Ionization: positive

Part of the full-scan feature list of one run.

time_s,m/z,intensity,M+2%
558,112.019,5.0e1,-
558,100.511,1.8e1,-
558,241.880,1.8e1,-
559,128.958,4.5e1,-
562,186.954,4.0e1,-
564,100.516,2.1e1,-
565,139.994,2.2e1,-
566,130.972,4.6e1,-
566,141.963,4.4e1,-
566,184.985,1.8e1,-
569,143.961,1.4e1,-
569,158.005,3.6e1,-
570,111.526,1.5e1,-
570,128.953,4.1e1,-
571,111.989,2.2e1,-
571,139.990,2.0e1,-
572,186.955,3.6e1,-
573,115.971,2.3e1,-
574,128.957,4.2e1,-
574,130.012,2.1e1,-
575,141.001,1.5e1,-
576,130.969,4.5e1,-
576,186.959,4.2e1,-
578,130.014,1.7e1,-
579,128.960,4.2e1,-
580,100.514,2.6e1,-
580,154.989,1.5e1,-
582,115.969,2.3e1,-
582,169.982,1.8e1,-
583,184.983,1.7e1,-
583,194.120,1.4e1,-
587,110.026,2.3e1,-
588,111.992,1.6e1,-
588,143.956,1.5e1,-
589,139.993,3.2e1,-
590,130.011,1.7e1,-
591,111.524,1.7e1,-
592,112.021,5.5e1,-
594,139.988,2.3e1,-
595,183.081,5.9e1,-
595,141.966,4.6e1,-
596,130.967,3.0e1,-
596,115.973,1.7e1,-
596,111.985,1.5e1,-
597,102.021,1.4e1,-
598,186.959,3.8e1,-
600,154.987,2.2e1,-
600,128.956,5.4e1,-
600,110.023,3.4e1,-
600,115.972,1.7e1,-
601,130.013,1.7e1,-
601,111.525,1.9e1,-
602,460.243,7.3e1,-
602,143.961,1.8e1,-
603,415.191,5.4e1,-
603,158.004,3.0e1,-
603,154.994,1.9e1,-
604,446.226,2.9e1,-
606,159.968,1.4e1,-
606,113.969,5.1e1,-
608,293.202,1.6e1,-
609,415.198,4.3e1,-
609,186.959,3.2e1,-
609,184.983,2.2e1,-
610,139.990,2.6e1,-
610,111.522,1.6e1,-
611,130.014,1.6e1,-
611,158.007,2.9e1,-
611,102.018,1.5e1,-
612,337.223,5.4e1,-
613,360.295,5.3e1,-
613,346.280,3.9e1,-
613,143.963,1.6e1,-
614,141.960,3.5e1,-
614,186.958,2.7e1,-
614,415.196,1.8e1,-
615,677.336,6.8e1,-
615,366.631,3.2e1,-
615,243.204,2.7e1,-
615,366.135,5.5e1,-
615,516.294,2.2e1,-
616,368.129,5.8e1,-
616,704.791,4.2e1,-
616,355.261,2.7e1,-
616,336.240,2.5e1,-
616,779.250,2.0e1,-
616,730.734,1.5e1,-
616,705.280,6.7e1,-
616,140.999,1.6e1,-
617,677.323,7.6e1,-
617,285.210,1.5e1,-
617,515.295,5.7e1,-
617,706.773,2.5e1,-
617,184.986,1.8e1,-
618,1375.623,2.1e1,-
618,572.202,1.4e1,-
619,498.287,8.2e1,-
619,704.284,5.9e1,-
619,708.359,2.3e1,-
619,139.992,1.8e1,-
619,1044.415,1.6e1,-
619,366.130,7.7e1,-
619,705.289,6.9e1,-
619,569.200,3.5e1,-
619,368.632,2.8e1,-
619,1376.608,1.9e1,-
620,516.281,2.4e1,-
620,715.282,1.9e1,-
620,498.282,7.2e1,-
620,262.221,2.8e1,-
620,182.968,1.8e1,-
621,575.215,2.2e1,-
621,135.119,1.6e1,-
621,243.207,2.9e1,-
621,369.129,1.6e1,-
622,115.968,2.1e1,-
623,571.213,3.6e1,-
623,366.634,2.7e1,-
623,474.218,1.8e1,-
624,660.323,7.1e1,-
624,615.261,1.6e1,-
625,695.366,7.2e1,-
625,540.268,4.2e1,-
625,704.286,2.9e1,-
625,478.263,2.0e1,-
625,452.216,3.6e1,-
625,358.142,1.7e1,-
626,336.253,2.7e1,-
626,112.961,1.5e1,-
626,540.275,4.2e1,-
626,141.963,3.8e1,-
626,240.103,1.6e1,-
627,158.002,2.7e1,-
627,113.021,1.6e1,-
627,130.016,1.6e1,-
628,112.021,6.1e1,-
628,111.988,1.6e1,-
629,110.019,1.9e1,-
629,286.617,1.5e1,-
629,100.515,3.2e1,-
630,732.246,4.5e1,-
630,521.239,6.1e1,-
630,492.243,5.9e1,-
630,240.093,1.7e1,-
631,115.972,2.2e1,-
631,111.524,1.7e1,-
631,733.247,3.8e1,-
632,732.234,4.3e1,-
633,705.277,6.7e1,-
633,722.368,2.2e1,-
633,515.293,5.5e1,-
633,113.967,4.7e1,-
633,715.286,2.7e1,-
633,229.141,1.5e1,-
634,141.961,3.8e1,-
634,704.788,3.2e1,-
634,498.280,3.0e1,-
634,1375.597,2.8e1,-
634,478.259,2.1e1,-
634,702.305,4.2e1,-
634,705.788,3.7e1,-
634,243.207,3.4e1,-
634,366.132,3.3e1,-
634,452.212,2.6e1,-
635,659.321,5.2e1,-
635,336.248,4.9e1,-
635,285.114,1.6e1,-
635,716.289,1.6e1,-
635,617.218,3.8e1,-
635,706.269,3.7e1,-
636,595.248,6.6e1,-
636,704.285,4.9e1,-
636,705.777,4.8e1,-
636,677.328,3.6e1,-
636,158.003,2.4e1,-
636,1152.556,2.3e1,-
636,468.279,2.2e1,-
636,728.231,2.1e1,-
636,577.237,4.3e1,-
636,696.352,3.4e1,-
637,515.286,5.1e1,-
638,111.524,1.9e1,-
638,367.631,3.4e1,-
639,141.962,3.6e1,-
640,458.250,1.6e1,-
641,412.188,2.0e1,-
641,595.243,5.8e1,-
642,367.127,6.8e1,-
642,732.245,3.1e1,-
643,617.233,4.3e1,-
643,494.284,1.5e1,-
644,130.972,2.6e1,-
644,540.270,2.4e1,-
644,186.958,3.4e1,-
645,458.241,1.5e1,-
645,139.992,2.6e1,-
646,452.218,2.6e1,-
646,128.953,2.5e1,-
647,111.988,2.3e1,-
647,143.961,2.3e1,-
647,184.987,2.3e1,-
648,115.971,2.3e1,-
648,492.244,3.4e1,-
649,158.006,3.1e1,-
649,492.253,2.8e1,-
649,139.988,2.5e1,-
650,110.023,2.6e1,-
654,333.126,2.9e1,-
655,553.391,2.5e1,-
655,111.523,1.9e1,-
656,578.242,1.8e1,-
657,351.132,4.2e1,-
657,333.122,3.7e1,-
657,617.225,1.5e1,-
658,139.992,3.0e1,-
658,353.130,1.9e1,-
659,577.243,5.2e1,-
659,113.969,4.4e1,-
659,143.961,2.1e1,-
659,279.069,1.8e1,-
660,317.206,1.9e1,-
662,141.965,4.8e1,-
662,139.989,3.4e1,-
664,561.147,2.7e1,-
664,259.199,2.7e1,-
664,279.215,2.5e1,-
665,351.127,3.1e1,-
665,331.124,2.9e1,-
665,506.230,4.5e1,-
665,701.328,2.4e1,-
666,130.972,2.7e1,-
666,300.969,1.7e1,-
667,469.209,5.6e1,-
667,1009.415,2.6e1,-
667,558.132,3.4e1,-
667,139.992,2.7e1,-
667,563.134,1.6e1,-
668,558.139,3.6e1,-
668,1009.432,3.3e1,-
668,480.270,7.0e1,-
668,528.214,3.2e1,-
668,559.131,2.8e1,-
668,143.964,2.1e1,-
669,413.197,1.8e1,-
669,467.111,1.7e1,-
670,982.462,4.5e1,-
670,470.198,1.5e1,-
671,527.210,8.2e1,-
671,186.963,2.7e1,-
671,619.222,2.8e1,-
672,240.096,2.8e1,-
672,111.525,2.4e1,-
672,620.230,2.0e1,-
672,1024.492,2.7e1,-
672,535.187,1.8e1,-
673,528.202,2.9e1,-
673,488.221,2.8e1,-
673,997.532,1.7e1,-
673,112.521,1.4e1,-
673,452.214,6.9e1,-
673,506.235,3.6e1,-
674,128.953,2.1e1,-
674,130.012,1.6e1,-
675,412.187,4.7e1,-
675,543.276,3.9e1,-
675,110.021,3.3e1,-
675,240.090,2.1e1,-
675,140.993,1.7e1,-
675,546.324,4.1e1,-
675,494.294,1.9e1,-
676,291.184,1.6e1,-
676,354.252,6.9e1,-
676,632.154,6.7e1,-
676,1151.428,1.5e1,-
677,596.273,6.8e1,-
677,581.244,6.6e1,-
677,637.162,5.8e1,-
677,636.162,4.4e1,-
677,569.200,2.8e1,-
677,546.749,1.9e1,-
677,502.291,1.9e1,-
677,480.279,4.6e1,-
677,184.982,1.8e1,-
678,452.219,6.7e1,-
678,603.214,2.8e1,-
678,571.204,1.6e1,-
679,158.007,2.3e1,-
679,560.350,5.9e1,-
679,634.156,3.5e1,-
679,128.957,2.7e1,-
680,601.223,8.1e1,-
680,482.303,4.4e1,-
680,639.159,2.5e1,-
680,141.962,3.9e1,-
680,240.097,1.9e1,-
681,100.513,2.6e1,-
681,617.204,2.1e1,-
681,263.227,1.6e1,-
682,601.230,7.1e1,-
682,506.237,1.8e1,-
682,1058.534,1.7e1,-
682,130.972,2.4e1,-
683,636.162,3.9e1,-
683,498.293,2.0e1,-
683,553.230,1.8e1,-
684,633.169,8.1e1,-
684,1056.528,4.8e1,-
684,505.226,4.5e1,-
684,701.320,3.7e1,-
684,997.534,2.3e1,-
684,696.385,1.6e1,-
684,602.219,4.2e1,-
684,275.196,3.9e1,-
684,139.988,3.5e1,-
685,460.261,4.0e1,-
685,355.267,2.3e1,-
685,288.622,2.1e1,-
685,993.497,2.1e1,-
685,115.968,1.9e1,-
685,392.156,1.6e1,-
686,287.622,2.6e1,-
686,502.291,1.7e1,-
687,412.192,4.0e1,-
687,287.616,2.1e1,-
687,560.144,1.9e1,-
687,128.955,1.9e1,-
687,506.222,1.5e1,-
688,507.241,7.0e1,-
688,113.972,3.1e1,-
688,229.045,2.7e1,-
688,184.982,1.9e1,-
688,527.210,6.5e1,-
688,1048.504,1.6e1,-
689,336.249,7.5e1,-
689,984.485,2.1e1,-
689,543.277,4.3e1,-
689,500.254,3.1e1,-
689,498.283,2.5e1,-
689,577.177,2.2e1,-
689,997.547,2.1e1,-
689,158.007,1.9e1,-
690,529.218,5.4e1,-
690,288.622,1.9e1,-
690,637.150,1.8e1,-
690,511.225,4.1e1,-
690,141.963,3.5e1,-
690,545.741,3.0e1,-
690,186.957,2.6e1,-
691,1056.534,5.8e1,-
691,460.259,4.2e1,-
691,423.252,3.3e1,-
691,490.233,1.9e1,-
691,505.220,4.9e1,-
691,568.194,3.9e1,-
691,561.144,2.9e1,-
691,573.221,1.4e1,-
692,452.219,5.5e1,-
692,569.195,3.2e1,-
692,110.023,2.6e1,-
692,115.970,1.9e1,-
692,563.155,1.9e1,-
692,535.184,1.8e1,-
692,985.480,1.6e1,-
692,533.314,4.6e1,-
692,993.512,2.1e1,-
692,558.135,1.8e1,-
693,992.531,4.2e1,-
693,982.463,2.1e1,-
693,507.247,8.2e1,-
693,460.255,3.4e1,-
693,553.252,3.0e1,-
693,111.523,2.1e1,-
693,544.741,1.5e1,-
694,431.171,2.8e1,-
694,515.283,2.7e1,-
694,309.021,1.8e1,-
694,130.971,1.6e1,-
694,511.215,4.4e1,-
694,547.314,3.2e1,-
694,143.962,2.3e1,-
694,984.473,2.0e1,-
694,293.204,1.7e1,-
694,546.748,1.5e1,-
695,480.267,5.5e1,-
695,355.252,3.0e1,-
695,982.478,2.1e1,-
695,1075.449,1.8e1,-
695,158.006,1.8e1,-
695,542.280,6.3e1,-
695,338.269,3.0e1,-
695,243.204,2.9e1,-
695,570.211,2.0e1,-
696,601.224,3.2e1,-
696,596.262,2.0e1,-
696,262.213,1.7e1,-
696,528.213,1.4e1,-
696,452.216,4.3e1,-
696,287.621,2.4e1,-
697,511.226,3.5e1,-
697,498.284,1.7e1,-
